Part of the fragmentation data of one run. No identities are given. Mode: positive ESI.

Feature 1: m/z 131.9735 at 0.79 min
86.099:64 103.053:100 116.128:15

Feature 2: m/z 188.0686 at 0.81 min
117.934:13 118.942:21 119.951:21 128.078:19 146.053:16 181.947:27 188.072:100

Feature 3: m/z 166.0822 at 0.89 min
103.052:1 107.048:1 120.080:70 121.084:8 131.048:3 149.060:2 166.085:100

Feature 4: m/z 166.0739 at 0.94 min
84.965:2 94.072:1 102.964:1 103.055:5 104.060:1 120.081:100 121.084:8 131.047:3 149.057:7 162.007:1

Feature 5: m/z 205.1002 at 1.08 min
114.969:6 123.021:8 130.067:5 133.080:7 144.075:8 146.056:9 159.003:5 159.090:3 160.097:8 169.086:5 187.956:2 188.071:100 188.895:4 189.073:26

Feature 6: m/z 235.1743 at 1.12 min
86.096:100 173.100:11 207.989:18 209.093:10

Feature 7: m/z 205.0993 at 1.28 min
97.987:6 118.062:5 144.076:7 146.061:7 159.092:4 160.999:4 170.054:7 171.100:6 187.096:4 188.070:100 188.172:1 189.071:16 205.098:22

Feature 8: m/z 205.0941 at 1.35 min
115.074:3 118.070:4 132.080:3 143.956:1 146.061:16 148.975:2 159.090:5 188.070:100 189.071:19 195.014:3 205.096:28

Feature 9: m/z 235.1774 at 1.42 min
86.094:16 101.055:5 156.074:3 166.087:4 191.117:1 195.961:5 207.027:3 207.055:4 211.974:1 217.105:8 235.180:100

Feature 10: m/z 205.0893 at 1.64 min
105.028:2 114.051:3 144.049:4 144.081:3 146.063:11 159.086:4 160.089:2 170.059:2 178.135:3 186.084:2 188.070:100 189.073:11

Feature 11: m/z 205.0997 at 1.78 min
118.065:2 132.079:2 142.061:1 144.080:11 146.061:11 147.062:3 158.083:1 159.087:5 170.059:1 181.949:1 188.071:100 189.076:13 205.097:23

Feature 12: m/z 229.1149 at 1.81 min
117.072:18 118.091:12 146.962:10 169.052:17 181.953:12 183.114:42 184.114:11 204.963:14 205.967:14 211.105:9 223.063:5 229.118:100

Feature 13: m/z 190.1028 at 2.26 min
118.091:7 144.102:100 145.115:18 154.947:14 162.061:15 167.985:10 171.099:7 172.097:20 173.147:10

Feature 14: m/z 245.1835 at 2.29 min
86.096:29 97.989:12 125.031:15 187.095:14 199.174:25 201.125:16 245.185:100

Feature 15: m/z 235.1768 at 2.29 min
86.100:13 190.120:7 200.163:5 235.179:100

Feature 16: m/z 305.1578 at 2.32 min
137.062:12 138.059:5 149.056:9 161.054:7 198.067:6 203.991:4 212.949:5 228.084:5 251.093:4 260.175:3 280.163:4 303.068:4 303.171:3 305.154:100

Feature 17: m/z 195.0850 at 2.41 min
135.044:5 138.064:33 179.127:15 195.084:100

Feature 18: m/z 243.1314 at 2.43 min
80.075:4 86.097:11 99.049:9 115.080:10 171.064:8 179.105:9 180.173:12 183.103:11 197.130:98 198.128:6 224.154:3 226.150:10 241.208:12 243.129:100

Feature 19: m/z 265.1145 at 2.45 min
100.041:16 115.071:16 115.087:15 167.075:14 212.934:13 263.144:12 265.112:100

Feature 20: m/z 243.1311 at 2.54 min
86.098:11 95.047:3 129.066:5 129.095:3 132.100:21 141.069:4 155.085:4 197.126:42 198.126:3 218.974:3 220.964:3 225.123:11 243.133:100

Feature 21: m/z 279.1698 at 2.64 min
101.055:15 120.079:100 149.020:10 150.021:14 167.040:20 167.095:12 201.107:12 203.086:17 219.049:12 233.177:21 236.030:12 251.203:13 255.046:13 271.059:10

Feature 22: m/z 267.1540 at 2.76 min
165.090:11 185.102:9 208.098:11 223.006:5 232.128:6 249.073:11 249.142:7 251.128:10 267.157:100

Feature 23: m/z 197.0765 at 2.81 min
140.996:12 153.091:14 179.132:14 197.077:100

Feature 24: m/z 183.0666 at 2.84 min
95.048:47 95.087:48 97.971:41 123.043:100 139.043:30 140.043:33 141.956:12 155.066:30 159.974:47 165.092:50

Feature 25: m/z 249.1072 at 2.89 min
152.116:90 159.079:64 170.076:40 186.001:33 187.076:100 231.107:29 233.112:38

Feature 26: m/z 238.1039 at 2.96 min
120.079:29 120.918:2 145.103:14 166.092:10 192.102:100 197.036:6 198.056:10 218.987:4 220.093:25 228.172:10 236.174:6 238.108:36

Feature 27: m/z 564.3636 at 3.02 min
89.062:7 133.086:15 167.073:8 175.101:8 177.112:28 267.174:7 273.031:8 283.118:7 353.218:14 473.960:7 547.327:35 548.339:19 549.352:6 564.362:100

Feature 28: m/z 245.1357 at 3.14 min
93.073:13 97.064:15 172.098:9 189.117:14 227.779:3 228.137:16 228.193:8 245.136:100

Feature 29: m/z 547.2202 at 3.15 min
149.008:19 163.102:12 167.045:13 228.906:6 244.968:7 249.001:11 265.146:10 305.179:12 327.118:8 329.117:13 391.061:11 455.105:19 501.921:9 547.218:100

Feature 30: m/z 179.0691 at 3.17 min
132.000:12 147.037:8 148.044:20 161.058:30 164.986:10 179.065:100

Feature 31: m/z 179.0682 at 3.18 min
103.076:9 120.036:6 147.054:8 152.949:5 154.941:7 161.060:14 177.024:6 179.068:100

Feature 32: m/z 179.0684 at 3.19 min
84.960:11 107.087:7 163.122:3 164.066:6 177.013:7 179.069:100

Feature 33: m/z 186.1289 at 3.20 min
93.074:14 116.004:17 130.158:17 146.102:15 163.114:100 163.827:11 167.106:30 181.121:33 181.955:18 186.128:72

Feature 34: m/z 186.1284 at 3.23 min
145.104:20 163.113:100 163.181:8 163.937:8 169.127:14 181.949:8 182.126:37

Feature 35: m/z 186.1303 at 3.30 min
99.062:12 116.009:16 139.108:22 140.996:36 147.085:20 161.975:20 163.112:100 164.118:19 181.126:47 186.130:54

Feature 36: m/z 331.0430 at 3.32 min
149.020:21 158.976:31 160.972:75 163.108:15 188.969:9 213.130:15 243.173:16 257.185:10 285.184:18 292.105:14 314.184:13 329.098:10 329.190:29 331.039:100

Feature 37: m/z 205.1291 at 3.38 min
159.117:38 177.060:10 178.118:30 194.981:15 205.132:100

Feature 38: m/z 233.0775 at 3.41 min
86.097:5 97.099:4 98.979:3 119.092:3 233.077:100

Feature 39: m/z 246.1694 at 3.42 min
173.050:10 183.050:3 187.151:12 199.984:19 206.930:12 214.144:28 215.142:16 246.166:100

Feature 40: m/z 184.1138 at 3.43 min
95.011:9 130.121:7 143.089:11 157.975:17 161.096:100 162.099:14 166.114:15 177.979:8 179.107:14 180.101:12 184.114:43

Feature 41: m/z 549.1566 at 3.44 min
109.064:7 169.046:7 179.077:9 216.970:6 220.031:7 240.147:7 247.935:11 256.133:12 297.928:7 339.062:6 347.140:6 371.232:7 405.041:7 549.163:100

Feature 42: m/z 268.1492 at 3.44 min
97.066:11 103.074:16 119.014:2 122.098:6 150.042:6 186.029:11 195.008:8 228.157:4 249.145:8 268.152:100

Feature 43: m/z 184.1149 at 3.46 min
75.023:11 77.004:9 81.068:8 95.012:9 97.967:12 107.046:8 161.099:77 162.105:9 163.116:7 165.049:10 178.988:7 179.110:42 181.134:6 184.115:100

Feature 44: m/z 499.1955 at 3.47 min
169.042:14 170.047:19 225.088:12 248.104:14 276.051:12 295.091:21 297.058:16 303.077:13 323.010:13 343.124:16 381.019:14 437.259:18 479.174:19 499.188:100

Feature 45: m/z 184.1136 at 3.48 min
116.054:11 125.031:10 141.957:14 143.082:10 159.968:38 161.099:89 161.967:12 162.098:22 163.116:14 165.090:6 166.098:7 179.109:23 181.126:6 184.114:100

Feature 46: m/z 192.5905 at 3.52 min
147.121:51 162.074:96 163.076:37 169.952:35 174.143:51 176.966:100 178.055:64

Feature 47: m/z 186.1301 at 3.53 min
115.059:7 120.041:11 127.097:11 145.100:17 146.103:7 162.999:9 163.113:100 163.938:5 164.116:12 180.999:7 181.125:35 181.961:3 186.128:97

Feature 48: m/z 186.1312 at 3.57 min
87.023:10 121.065:7 140.991:9 145.104:10 146.958:7 162.100:17 163.114:100 163.932:10 164.116:10 181.125:27 181.949:8 182.133:6 184.113:9 186.130:88

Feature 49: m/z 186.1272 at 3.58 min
80.022:10 84.942:11 99.067:10 107.059:11 125.028:10 145.096:7 162.114:10 163.115:100 163.966:9 164.115:20 165.112:8 181.129:16 182.123:18 186.130:57

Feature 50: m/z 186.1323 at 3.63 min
84.960:12 93.034:8 134.045:5 144.009:12 145.102:14 151.110:4 163.114:92 164.118:14 165.115:7 177.129:6 180.989:11 181.123:39 182.128:8 186.129:100

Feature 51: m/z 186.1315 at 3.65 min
93.037:10 127.094:6 144.986:5 145.104:6 146.105:4 155.102:5 163.115:100 164.118:8 164.141:2 181.091:4 181.128:28 182.116:5 186.130:67

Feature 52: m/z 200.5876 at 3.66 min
115.975:5 141.053:22 158.038:14 175.146:17 177.954:13 179.073:19 185.114:11 191.128:26 192.140:17 196.076:100 197.075:22 198.035:15 198.087:19 199.042:14

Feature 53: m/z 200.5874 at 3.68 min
95.016:50 97.062:36 113.108:16 135.942:26 157.075:35 178.060:34 181.113:39 185.085:43 196.074:86 197.072:47 198.036:100

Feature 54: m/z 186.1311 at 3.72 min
93.033:13 136.956:10 139.108:7 151.117:9 161.098:10 163.115:100 164.114:8 167.105:14 180.015:10 181.008:10 181.121:34 182.008:7 182.124:15 186.131:61

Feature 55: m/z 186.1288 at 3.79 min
93.045:13 145.104:16 163.114:86 167.138:6 181.126:56 182.123:9 186.131:100

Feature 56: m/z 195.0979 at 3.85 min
179.096:24 195.098:100

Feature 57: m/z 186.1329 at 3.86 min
89.042:6 115.057:7 122.972:7 127.094:5 132.082:6 140.139:5 145.095:4 145.108:6 163.115:100 167.144:4 170.143:4 181.121:31 182.134:5 186.129:48

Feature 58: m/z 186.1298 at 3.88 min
77.044:6 95.085:6 97.045:7 120.981:8 127.091:7 145.104:12 145.926:9 163.114:100 163.944:9 164.115:9 169.117:9 181.124:38 182.127:9 186.130:99

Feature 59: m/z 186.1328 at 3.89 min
105.936:6 107.046:5 145.102:12 146.106:6 162.875:2 163.113:100 164.120:10 167.204:5 170.065:5 177.977:4 181.123:52 182.135:5

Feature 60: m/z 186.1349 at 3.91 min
99.060:6 107.050:5 117.073:8 121.069:4 125.028:4 127.094:8 143.088:5 145.106:16 149.807:2 162.001:5 163.114:99 164.110:9 181.125:100 181.970:6

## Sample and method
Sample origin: Homo sapiens
Mass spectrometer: maXis
Study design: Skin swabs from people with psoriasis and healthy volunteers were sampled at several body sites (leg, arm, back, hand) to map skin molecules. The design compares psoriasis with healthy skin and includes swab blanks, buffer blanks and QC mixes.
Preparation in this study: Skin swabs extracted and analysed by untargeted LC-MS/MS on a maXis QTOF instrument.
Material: skin swab
Clinical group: psoriasis
Data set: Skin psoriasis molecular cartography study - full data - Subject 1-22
